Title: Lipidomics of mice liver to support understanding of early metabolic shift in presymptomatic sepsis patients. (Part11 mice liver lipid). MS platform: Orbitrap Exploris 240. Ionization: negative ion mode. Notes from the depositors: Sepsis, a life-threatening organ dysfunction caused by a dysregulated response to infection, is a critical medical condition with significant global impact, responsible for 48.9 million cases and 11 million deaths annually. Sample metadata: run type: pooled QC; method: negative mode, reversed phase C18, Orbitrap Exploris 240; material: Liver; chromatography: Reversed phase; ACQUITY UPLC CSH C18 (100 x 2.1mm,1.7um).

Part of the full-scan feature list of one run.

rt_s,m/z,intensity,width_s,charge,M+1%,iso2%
475,249.978,4.3e5,3,-,-,-
475,1100.133,3.3e5,9,1,79,-
475,235.926,2.8e5,6,-,-,-
475,1090.104,2.8e5,15,-,-,-
475,998.423,2.1e5,10,-,-,-
475,1094.100,1.8e5,4,-,-,-
475,225.897,1.5e5,14,-,-,-
475,993.201,3.0e5,11,-,-,-
475,1104.134,1.5e5,3,-,-,-
477,1093.103,2.7e5,5,-,-,-
477,998.195,1.5e5,3,-,-,-
477,1030.092,9.9e5,16,-,-,-
477,999.121,3.7e5,10,-,-,-
477,1089.185,2.1e5,11,1,101,-
478,1031.094,1.1e6,16,-,-,-
478,997.123,8.6e5,10,-,-,-
478,1005.152,8.2e5,10,-,-,-
478,1034.157,5.3e5,9,1,83,-
478,1055.102,2.4e5,3,-,-,-
478,1067.207,2.2e5,12,-,-,-
478,1039.209,1.9e5,3,-,-,-
478,953.131,8.8e5,7,-,-,-
478,1071.179,8.5e5,12,1,89,-
478,995.124,6.5e5,10,-,-,-
478,1063.229,6.1e5,10,-,-,-
478,994.202,3.5e5,10,-,-,-
478,960.227,3.1e5,5,-,-,-
478,1065.118,2.7e5,7,-,-,-
478,440.889,2.5e5,9,-,-,-
478,1103.051,1.5e5,6,-,-,-
479,976.234,7.6e5,6,-,-,-
479,995.198,6.2e5,10,-,-,-
479,1074.178,4.7e5,10,-,-,-
479,1076.112,3.2e5,5,-,-,-
479,1091.180,2.6e5,11,-,-,-
480,980.229,1.4e6,8,1,51,21
480,972.221,1.4e6,9,1,39,25
480,299.044,1.2e6,7,-,-,-
480,1065.217,6.5e5,12,1,65,-
480,986.213,4.9e5,6,-,-,-
480,1036.155,4.5e5,10,1,66,-
480,317.072,4.5e5,7,-,-,-
480,315.057,3.3e5,8,-,-,-
480,1000.122,3.1e5,7,-,-,-
480,655.160,2.7e5,7,-,-,-
480,1064.119,2.2e5,10,-,-,-
480,372.901,1.9e5,8,-,-,-
480,1006.153,9.3e5,9,1,90,-
480,580.071,8.4e5,8,-,-,-
480,953.332,7.8e5,3,-,-,-
480,987.211,5.6e5,9,1,69,52
480,998.123,4.8e5,10,-,-,-
480,1012.231,4.4e5,6,1,76,58
480,1009.151,4.1e5,10,-,-,-
480,464.114,4.0e5,9,-,-,-
480,1053.115,3.7e5,5,-,-,-
480,237.805,2.3e5,6,-,-,-
480,656.159,2.2e5,8,-,-,-
480,991.149,1.9e5,7,-,-,-
480,238.562,1.5e5,4,-,-,-
481,953.360,9.3e5,7,-,-,-
481,729.177,6.9e5,10,-,-,-
481,581.068,6.2e5,7,1,56,-
481,787.165,5.7e5,7,1,71,-
481,237.812,2.9e5,8,-,-,-
481,238.063,2.8e5,9,-,-,-
481,288.936,2.8e5,9,-,-,-
481,238.312,2.8e5,8,-,-,-
481,956.126,2.7e5,10,-,-,-
481,914.452,2.6e5,7,-,-,-
482,741.160,9.8e5,6,-,-,-
482,203.074,8.5e5,12,-,-,-
482,900.497,5.5e5,10,-,-,-
482,1049.117,4.9e5,8,-,-,-
482,985.212,4.7e5,8,-,-,-
482,1077.113,4.1e5,8,1,100,109
482,1081.112,3.4e5,9,-,-,-
482,988.150,3.2e5,7,-,-,-
482,822.480,3.1e5,10,-,-,-
482,595.100,2.7e5,6,-,-,-
482,742.161,7.8e5,6,-,-,-
482,1064.227,6.4e5,10,-,-,-
482,996.125,5.7e5,10,-,-,-
482,996.198,4.7e5,12,1,61,-
482,1048.117,4.3e5,8,-,-,-
482,1022.126,3.0e5,5,-,-,-
482,731.176,2.9e5,8,-,-,-
482,804.196,2.5e5,14,-,-,-
482,227.491,2.3e5,6,-,-,-
483,1036.088,4.6e5,12,-,-,-
483,840.575,4.4e5,10,-,-,-
483,1047.117,3.7e5,9,-,-,-
483,1075.178,3.2e5,12,-,-,-
483,1066.117,2.8e5,3,-,-,-
483,227.496,2.8e5,15,-,-,-
484,1073.179,6.1e5,13,-,-,-
484,201.071,5.6e5,14,-,-,-
484,937.181,4.5e5,6,1,82,91
484,849.495,2.6e5,8,-,-,-
484,868.186,2.1e5,5,-,-,-
484,894.481,1.2e6,11,1,57,-
484,962.467,7.2e5,9,1,53,-
484,1091.107,2.8e5,14,-,-,-
485,203.087,1.0e6,13,-,-,-
485,901.501,3.3e5,7,-,-,-
485,773.533,2.9e5,14,-,-,-
485,878.506,2.5e5,7,-,-,-
485,1030.454,2.5e5,11,-,-,-
486,653.087,1.0e6,10,-,-,-
486,750.133,8.5e5,9,-,-,-
486,743.252,4.8e5,8,-,-,-
486,913.454,4.1e5,16,-,-,-
486,862.489,4.0e5,10,-,-,-
486,1092.104,3.8e5,16,-,-,-
486,746.224,2.7e5,5,-,-,-
486,1052.152,1.4e6,9,1,49,33
486,744.210,7.5e5,7,1,70,-
486,865.592,2.8e5,3,-,-,-
487,744.227,1.0e6,9,-,-,-
487,901.178,4.3e5,10,1,81,-
487,841.580,3.1e5,7,-,-,-
488,655.087,6.0e5,7,1,42,-
488,811.127,4.4e5,9,-,-,-
488,812.127,4.1e5,7,-,-,-
488,953.129,3.5e5,7,-,-,-
488,848.485,2.9e5,14,-,-,-
488,1101.131,2.8e5,7,-,-,-
488,858.187,2.7e5,6,-,-,-
488,980.438,2.3e5,12,-,-,-
488,919.206,2.1e5,8,-,-,-
488,1480.034,2.0e5,4,-,-,-
488,852.574,1.1e6,16,1,65,-
488,744.051,8.6e5,8,1,74,-
488,861.183,8.5e5,8,1,63,51
488,952.179,7.4e5,6,-,-,-
488,654.086,7.2e5,8,-,-,-
488,751.132,3.4e5,9,-,-,-
488,863.437,3.1e5,10,-,-,-
488,744.026,2.7e5,8,-,-,-
489,922.076,1.4e6,8,-,-,-
489,671.099,9.1e5,8,1,62,49
489,892.173,7.8e5,12,-,-,-
489,745.226,7.0e5,9,-,-,-
489,850.481,4.8e5,9,-,-,-
489,983.089,2.4e5,6,1,63,-
489,1102.052,2.2e5,8,-,-,-
489,714.551,2.1e5,5,-,-,-
489,982.089,1.9e5,8,-,-,-
489,799.478,1.7e5,5,-,-,-
489,796.598,1.5e5,6,-,-,-
490,783.499,7.8e5,10,1,35,-
490,912.454,5.4e5,11,-,-,-
490,813.127,3.1e5,9,-,-,-
490,974.423,1.8e5,8,-,-,-
490,789.525,1.5e5,9,-,-,-
490,951.180,1.5e6,8,-,-,-
490,859.184,6.9e5,10,1,74,-
490,887.109,3.4e5,7,1,77,54
490,954.131,2.8e5,3,-,-,-
490,1430.022,2.3e5,6,1,111,-
490,339.199,2.0e5,6,-,-,-
491,844.465,9.9e5,9,1,59,-
491,882.193,7.3e5,8,1,39,15
491,790.539,4.8e5,9,1,50,-
491,918.205,3.4e5,8,-,-,-
491,812.474,3.2e5,7,-,-,-
491,1147.093,2.9e5,7,1,64,-
491,1145.095,2.8e5,7,-,-,-
491,1026.521,2.6e5,8,-,-,-
491,798.468,2.2e5,8,-,-,-
491,920.204,2.1e5,8,-,-,-
491,774.461,1.9e5,4,-,-,-
491,1091.108,1.8e5,16,-,-,-
491,862.439,1.7e5,8,-,-,-
491,1164.107,1.7e5,7,-,-,-
491,1100.132,1.6e5,6,-,-,-
491,931.424,1.5e5,5,-,-,-
491,879.194,1.3e6,8,1,81,63
491,896.562,7.4e5,11,-,-,-
491,1055.043,2.8e5,6,1,99,96
491,1101.051,2.8e5,8,-,-,-
491,851.487,2.6e5,7,1,41,-
491,878.214,1.6e5,22,-,-,-
491,880.536,1.5e5,6,-,-,-
492,958.534,4.4e5,11,1,57,-
492,810.566,3.4e5,9,1,45,-
492,788.522,2.8e5,8,-,-,-
492,772.465,2.4e5,10,-,-,-
492,964.551,2.2e5,9,-,-,-
492,748.519,2.1e5,8,-,-,-
492,880.120,1.5e5,8,-,-,-
493,790.557,3.6e5,5,-,-,-
493,713.146,3.6e5,9,-,-,-
493,967.175,3.0e5,7,1,80,-
493,818.548,2.4e5,10,-,-,-
493,876.478,1.8e5,6,-,-,-
493,1165.105,1.7e5,7,1,55,-
493,813.478,1.5e5,3,-,-,-
493,595.100,1.1e6,7,1,57,39
493,897.566,3.8e5,12,1,37,-
